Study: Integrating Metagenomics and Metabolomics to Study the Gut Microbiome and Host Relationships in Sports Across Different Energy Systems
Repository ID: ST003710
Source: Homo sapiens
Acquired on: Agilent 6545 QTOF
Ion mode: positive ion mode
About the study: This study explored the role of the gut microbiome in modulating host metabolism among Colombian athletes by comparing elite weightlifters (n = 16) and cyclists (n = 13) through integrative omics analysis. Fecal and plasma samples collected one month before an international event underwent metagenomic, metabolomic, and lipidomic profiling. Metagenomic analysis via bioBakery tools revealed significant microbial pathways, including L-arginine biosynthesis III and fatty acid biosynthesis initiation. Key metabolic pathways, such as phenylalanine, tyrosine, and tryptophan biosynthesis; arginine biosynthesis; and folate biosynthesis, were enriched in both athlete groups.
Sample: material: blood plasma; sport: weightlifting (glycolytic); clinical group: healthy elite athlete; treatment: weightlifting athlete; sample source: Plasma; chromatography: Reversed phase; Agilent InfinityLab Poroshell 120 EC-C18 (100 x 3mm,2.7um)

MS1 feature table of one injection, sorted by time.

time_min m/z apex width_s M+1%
13.14 165.091 1.8e3 9 -
13.14 479.334 1.6e3 43 -
13.14 889.529 1.5e3 25 75
13.14 820.599 1.3e3 6 -
13.16 904.479 3.7e3 28 62
13.16 281.248 2.4e3 8 -
13.16 341.289 2.1e3 8 -
13.16 447.347 2.0e3 8 -
13.16 517.371 1.9e3 5 -
13.16 323.276 1.7e3 8 -
13.16 95.086 1.7e3 28 -
13.16 487.342 1.4e3 7 -
13.16 521.315 1.3e3 8 -
13.16 59.930 1.2e3 15 -
13.18 485.349 3.9e3 7 -
13.18 788.664 2.2e3 15 -
13.18 315.180 2.0e3 5 -
13.18 922.461 1.2e3 14 -
13.19 441.322 3.6e3 10 -
13.19 810.655 2.9e3 23 -
13.19 397.295 2.8e3 8 -
13.19 414.322 2.3e3 11 -
13.19 271.154 2.1e3 9 -
13.19 681.430 1.6e3 8 -
13.19 825.561 1.4e3 19 -
13.19 530.379 1.3e3 21 -
13.21 623.291 7.8e3 7 48
13.21 487.280 6.2e3 7 -
13.21 556.443 4.3e3 8 42
13.21 606.287 4.2e3 8 -
13.21 608.323 2.9e3 6 -
13.21 680.425 1.7e3 11 -
13.21 614.339 1.6e3 6 -
13.21 563.821 1.4e3 5 -
13.21 593.348 1.3e3 4 -
13.21 799.544 1.2e3 10 -
13.23 814.013 8.3e3 4 98
13.23 1074.193 7.3e3 4 140
13.23 1085.691 6.7e3 4 -
13.23 1075.695 6.7e3 4 103
13.23 550.830 6.5e3 4 77
13.23 869.373 5.9e3 6 44
13.23 812.513 5.7e3 4 94
13.23 125.000 5.6e3 5 -
13.23 797.038 4.5e3 4 93
13.23 314.030 4.4e3 5 -
13.23 543.345 4.3e3 4 51
13.23 619.295 4.2e3 6 48
13.23 1091.700 3.5e3 5 54
13.23 808.032 3.5e3 4 -
13.23 258.111 3.4e3 5 -
13.23 825.505 3.0e3 4 -
13.23 566.340 3.0e3 6 41
13.23 641.451 2.8e3 4 63
13.23 891.356 1.7e3 8 -
13.23 797.586 1.6e3 14 -
13.23 691.276 1.3e3 7 -
13.23 564.362 1.3e3 6 -
13.23 594.342 1.3e3 5 -
13.23 811.368 1.2e3 5 -
13.24 580.291 7.1e3 5 41
13.24 550.386 4.0e3 6 57
13.24 535.357 3.5e3 5 88
13.24 616.267 2.4e3 7 -
13.24 662.253 2.3e3 9 -
13.24 548.406 2.0e3 15 -
13.24 1073.700 1.9e3 5 -
13.24 618.265 1.8e3 7 -
13.24 503.254 1.6e3 5 -
13.24 681.935 1.6e3 8 113
13.24 798.626 1.6e3 14 -
13.24 943.117 1.4e3 4 142
13.24 927.137 1.2e3 5 95
13.24 937.129 1.2e3 4 -
13.24 814.574 1.2e3 15 -
13.26 607.290 2.9e3 7 -
13.26 102.091 2.1e3 41 -
13.26 841.492 1.3e3 4 101
13.26 644.285 1.2e3 4 -
13.28 600.468 4.7e3 10 36
13.28 592.470 1.5e3 46 -
13.28 771.570 1.3e3 8 -
13.31 323.277 1.4e3 9 -
13.31 140.068 1.3e3 11 -
13.33 644.494 3.5e3 13 44
13.33 62.929 1.5e3 8 -
13.34 730.539 1.4e3 39 -
13.34 477.357 1.4e3 13 -
13.34 428.375 1.3e3 6 -
13.34 102.955 1.3e3 24 -
13.34 768.476 1.2e3 6 -
13.36 281.051 2.8e3 4 -
13.36 485.349 2.0e3 12 -
13.36 788.559 1.7e3 8 -
13.36 117.935 1.7e3 21 -
13.36 907.504 1.3e3 10 -
13.37 688.521 2.8e3 9 -
13.37 486.379 2.6e3 5 -
13.37 461.325 1.6e3 8 -
13.37 84.937 1.3e3 9 -
13.37 821.591 1.3e3 16 67
13.37 421.332 1.2e3 13 -
13.39 383.204 2.1e3 17 -
13.39 341.287 1.7e3 27 -
13.41 529.351 4.2e3 6 -
13.41 376.319 3.1e3 7 -
13.41 282.280 2.9e3 5 -
13.41 337.329 1.7e3 4 -
13.41 444.407 1.5e3 4 -
13.42 223.170 2.2e3 4 -
13.42 165.055 1.3e3 18 -
13.44 468.441 4.9e3 6 37
13.44 776.576 2.2e3 6 54
13.44 341.306 1.4e3 7 -
13.44 600.506 1.3e3 8 -
13.44 774.565 1.2e3 31 -
13.46 583.325 3.0e3 7 38
13.46 249.185 1.6e3 9 -
13.47 346.009 1.6e3 38 -
13.47 798.558 1.3e3 8 -
13.47 770.648 1.3e3 10 -
13.49 503.334 5.4e3 5 43
13.49 781.594 2.0e3 13 -
13.49 805.604 1.7e3 11 -
13.49 222.112 1.4e3 34 -
13.49 502.334 1.4e3 9 -
13.49 419.315 1.3e3 19 -
13.49 157.049 1.2e3 15 -
13.49 899.496 1.2e3 25 -
13.51 97.101 3.1e3 8 -
13.51 157.122 3.1e3 6 -
13.51 572.369 2.9e3 4 -
13.51 245.175 2.8e3 5 -
13.51 101.060 1.9e3 21 -
13.51 93.956 1.8e3 45 -
13.51 309.222 1.8e3 6 -
13.51 281.051 1.4e3 10 -
13.52 97.065 3.8e3 4 -
13.52 688.522 3.0e3 5 44
13.52 355.070 2.4e3 4 -
13.52 131.086 2.1e3 15 -
13.52 736.521 1.9e3 23 -
13.52 167.107 1.8e3 8 -
13.52 122.054 1.3e3 26 -
13.54 507.366 5.0e3 5 29
13.54 149.096 2.5e3 8 -
13.54 468.421 1.4e3 8 -
13.54 858.494 1.4e3 13 65
13.56 77.039 3.8e3 25 -
13.56 450.320 3.1e3 10 -
13.56 467.373 2.9e3 5 -
13.56 521.325 2.7e3 5 -
13.56 163.075 1.8e3 27 -
13.56 781.613 1.3e3 36 -
13.56 150.027 1.3e3 24 -
13.57 228.232 4.1e3 5 -
13.57 644.495 4.0e3 6 41
13.57 574.265 2.5e3 11 -
13.57 692.494 2.2e3 25 -
13.57 716.519 1.4e3 26 -
13.57 135.080 1.3e3 32 -
13.57 774.525 1.2e3 4 -
13.59 466.330 8.7e3 5 30
13.59 463.343 3.3e3 6 -
13.59 485.324 2.2e3 6 -
13.59 579.220 1.8e3 14 -
13.59 811.560 1.7e3 4 -
13.59 93.070 1.4e3 11 -
13.59 860.666 1.2e3 18 -
13.59 890.533 1.2e3 10 -
13.61 199.170 5.4e3 5 -
13.61 600.469 4.4e3 7 40
13.61 55.055 3.1e3 8 -
13.61 648.468 2.2e3 23 -
13.61 466.359 1.9e3 5 -
13.61 445.332 1.7e3 9 -
13.61 719.536 1.3e3 21 -
13.62 552.402 3.4e3 5 -
13.62 344.316 3.2e3 5 -
13.62 221.154 2.1e3 9 -
13.62 274.180 1.5e3 5 -
13.64 604.442 1.7e3 11 -
13.64 862.506 1.6e3 24 -
13.64 121.040 1.5e3 32 -
13.64 602.427 1.4e3 7 -
13.66 556.443 5.1e3 7 44
13.66 105.034 2.3e3 13 -
13.66 158.154 1.6e3 52 -
13.67 580.418 2.8e3 7 59
13.67 413.306 1.5e3 4 -
13.67 747.614 1.2e3 7 -
13.69 512.416 6.5e3 6 35
13.69 532.373 3.1e3 7 -
13.69 560.415 1.8e3 22 -
13.69 530.358 1.7e3 8 -
13.69 121.072 1.6e3 24 -
13.69 672.491 1.5e3 12 -
13.69 924.487 1.5e3 24 -
13.69 117.935 1.3e3 9 -
13.70 561.414 6.1e3 5 -
13.70 558.406 2.9e3 8 99
13.70 386.382 2.8e3 35 -
13.70 584.436 1.3e3 12 -
13.72 558.402 4.4e3 11 66
13.72 425.215 4.2e3 5 -
13.72 129.018 3.0e3 7 -
13.72 185.080 2.3e3 13 -
13.72 98.972 1.9e3 32 -
13.72 361.222 1.9e3 7 -
13.72 114.091 1.4e3 15 -
13.72 344.263 1.3e3 10 -
13.72 789.560 1.3e3 21 -
13.72 458.788 1.2e3 5 -
13.74 468.390 6.8e3 6 27
13.74 481.351 6.2e3 4 45
13.74 376.320 5.0e3 7 -
13.74 281.248 3.5e3 7 -
13.74 399.327 3.4e3 4 -
13.74 538.388 2.8e3 9 -
13.74 139.003 2.2e3 9 -
13.74 111.008 2.0e3 4 -
13.74 451.364 1.9e3 4 -
13.74 396.457 1.6e3 4 -
13.74 473.363 1.4e3 12 -
13.75 479.371 6.0e3 5 29
13.75 407.337 5.0e3 6 -
13.75 424.364 4.8e3 5 38
13.75 568.459 3.0e3 4 -
13.75 339.272 2.4e3 11 -
13.75 535.399 1.6e3 22 -
13.75 177.112 1.5e3 37 -
13.75 488.343 1.4e3 13 -
13.75 650.475 1.2e3 17 -
13.75 75.955 1.2e3 28 -
13.77 536.393 4.3e3 6 61
13.77 319.299 2.9e3 9 -
13.77 744.554 1.7e3 9 -
13.77 863.510 1.3e3 32 -
13.77 340.355 1.3e3 18 -
13.77 822.595 1.2e3 24 -
13.79 363.311 7.6e3 6 24
13.79 107.049 3.6e3 43 -
13.79 391.189 2.7e3 4 -
13.79 790.613 2.2e3 29 -
13.79 297.243 2.1e3 7 -
13.79 485.325 2.1e3 8 -
13.79 445.331 2.0e3 9 -
13.79 825.559 1.8e3 23 -
13.79 380.337 1.7e3 5 -
13.79 363.328 1.2e3 8 -
13.80 386.234 5.0e3 4 -
13.80 577.408 2.8e3 18 -
13.80 838.552 1.6e3 13 -
13.82 514.377 2.9e3 8 52
13.82 788.666 2.9e3 28 -
13.84 449.363 2.9e3 7 -
13.84 431.353 2.7e3 6 -
13.84 781.614 1.8e3 9 -
13.84 798.634 1.8e3 27 -
13.84 896.453 1.6e3 16 -
13.84 459.308 1.4e3 12 -
13.84 814.571 1.3e3 19 -
13.85 492.366 1.9e3 6 -
13.85 794.525 1.8e3 9 -
13.85 74.938 1.6e3 59 -
13.87 281.248 6.1e3 5 -
13.87 619.492 4.1e3 24 -
13.87 456.405 3.6e3 4 -
13.87 485.383 2.2e3 29 -
13.87 924.482 1.6e3 10 -
13.87 812.563 1.3e3 6 -
13.87 189.113 1.3e3 6 -
13.87 103.955 1.3e3 15 -
13.87 614.483 1.2e3 10 -
13.89 485.290 8.8e3 5 37
13.89 300.291 6.2e3 5 -
13.89 507.272 4.0e3 5 -
13.89 523.247 2.5e3 8 -
13.89 816.638 2.0e3 25 47
13.89 502.346 1.4e3 11 -
13.90 507.367 8.8e3 11 35
13.90 809.647 3.9e3 7 -
13.90 467.373 3.5e3 4 -
13.90 485.319 2.2e3 6 -
13.90 349.296 1.5e3 15 -
13.90 733.610 1.5e3 7 -
13.90 923.494 1.5e3 7 -
13.90 380.316 1.4e3 7 -
13.90 122.054 1.3e3 17 -
13.90 466.360 1.2e3 17 -
13.90 872.547 1.2e3 19 -
13.92 449.325 2.6e3 7 -
13.92 750.502 2.4e3 6 -
13.92 406.330 2.4e3 26 -
13.92 249.186 2.0e3 21 -
13.92 121.040 1.5e3 18 -
13.92 223.169 1.4e3 11 -
13.94 531.367 3.8e3 7 40
13.94 521.420 2.7e3 7 -
13.94 886.521 1.7e3 13 -
13.94 461.325 1.6e3 15 -
13.94 502.329 1.4e3 5 -
13.94 448.349 1.4e3 18 -
13.94 916.517 1.3e3 21 -
13.95 904.479 6.8e3 45 63
13.95 536.408 2.8e3 5 -
13.95 620.495 2.0e3 26 -
13.95 421.369 1.6e3 5 -
13.95 516.387 1.4e3 9 -
13.97 479.371 7.6e3 5 35
13.97 907.494 1.7e3 35 -
13.97 821.589 1.6e3 20 -
13.97 850.546 1.4e3 12 -
13.97 585.375 1.3e3 14 -
13.97 858.496 1.3e3 20 -
13.99 880.479 4.3e3 46 -
13.99 706.473 2.2e3 8 -
13.99 788.556 1.9e3 36 -
13.99 149.035 1.6e3 19 -
13.99 890.506 1.5e3 14 -
13.99 725.558 1.4e3 58 -
13.99 410.346 1.4e3 5 -
13.99 931.494 1.3e3 27 -
13.99 821.625 1.3e3 13 -
13.99 628.375 1.2e3 30 -
14.00 820.527 5.5e3 50 -
14.00 921.456 1.7e3 46 77
14.00 799.536 1.6e3 8 -
14.00 132.102 1.4e3 11 -
14.00 779.540 1.4e3 28 -
14.00 775.604 1.3e3 15 -
14.00 319.299 1.3e3 8 -
14.00 823.538 1.3e3 46 -
14.00 125.000 1.3e3 5 -
14.00 776.573 1.2e3 22 -
14.02 509.381 4.5e3 4 -
14.02 450.320 3.9e3 4 -
14.02 428.338 3.2e3 7 -
14.02 662.450 2.4e3 10 -
14.02 283.263 1.8e3 33 -
14.02 872.540 1.3e3 17 -
14.02 312.363 1.3e3 6 -
14.02 344.263 1.2e3 9 -
14.03 429.337 2.2e3 20 -
14.03 222.113 1.5e3 14 -
14.03 377.342 1.5e3 12 -
14.05 107.086 6.4e3 5 -
14.05 135.081 4.6e3 5 -
14.05 85.029 3.6e3 4 -
14.05 123.081 3.3e3 5 -
14.05 102.092 3.1e3 7 -
14.05 150.112 2.6e3 7 -
14.05 662.446 2.6e3 6 -
14.05 187.097 2.5e3 4 -
14.05 83.086 2.5e3 6 -
14.05 625.396 2.4e3 4 -
14.05 370.332 1.8e3 6 -
14.05 97.065 1.7e3 16 -
14.05 147.093 1.6e3 5 -
14.05 102.955 1.5e3 27 -
14.05 73.029 1.4e3 8 -
14.07 487.338 7.9e3 7 17
14.07 125.096 7.6e3 5 -
14.07 103.054 7.4e3 5 -
14.07 586.375 7.3e3 4 -
14.07 129.091 7.0e3 5 -
14.07 109.065 6.4e3 4 -
14.07 587.215 4.6e3 4 -
14.07 169.086 4.4e3 4 -
14.07 141.091 3.9e3 4 -
14.07 77.039 3.8e3 8 -
14.07 81.070 3.5e3 5 -
14.07 247.133 3.4e3 4 -
14.07 117.070 3.3e3 3 -
14.07 333.170 3.2e3 4 -
14.07 57.070 3.0e3 6 -
14.07 544.361 3.0e3 5 -
14.07 99.044 2.9e3 4 -
14.07 93.070 2.5e3 5 -
14.07 57.034 2.4e3 4 -
14.07 115.076 1.9e3 6 -
14.07 273.186 1.8e3 5 -
14.07 55.055 1.8e3 11 -
14.07 141.114 1.8e3 25 -
14.07 543.344 1.7e3 4 -
14.07 165.092 1.7e3 8 -
14.07 763.561 1.2e3 7 -
14.10 281.052 8.6e3 5 -
14.10 371.101 5.6e3 4 -
14.10 746.567 5.1e3 13 -
14.10 485.112 2.4e3 9 -
14.10 163.076 1.3e3 16 -
14.12 85.941 4.1e3 80 -
14.12 702.538 3.8e3 11 -
14.12 520.312 2.9e3 5 -
14.12 618.421 2.5e3 9 -
14.12 459.307 1.7e3 16 -
14.12 483.368 1.6e3 22 -
14.12 298.367 1.5e3 8 -
14.12 745.556 1.4e3 18 -
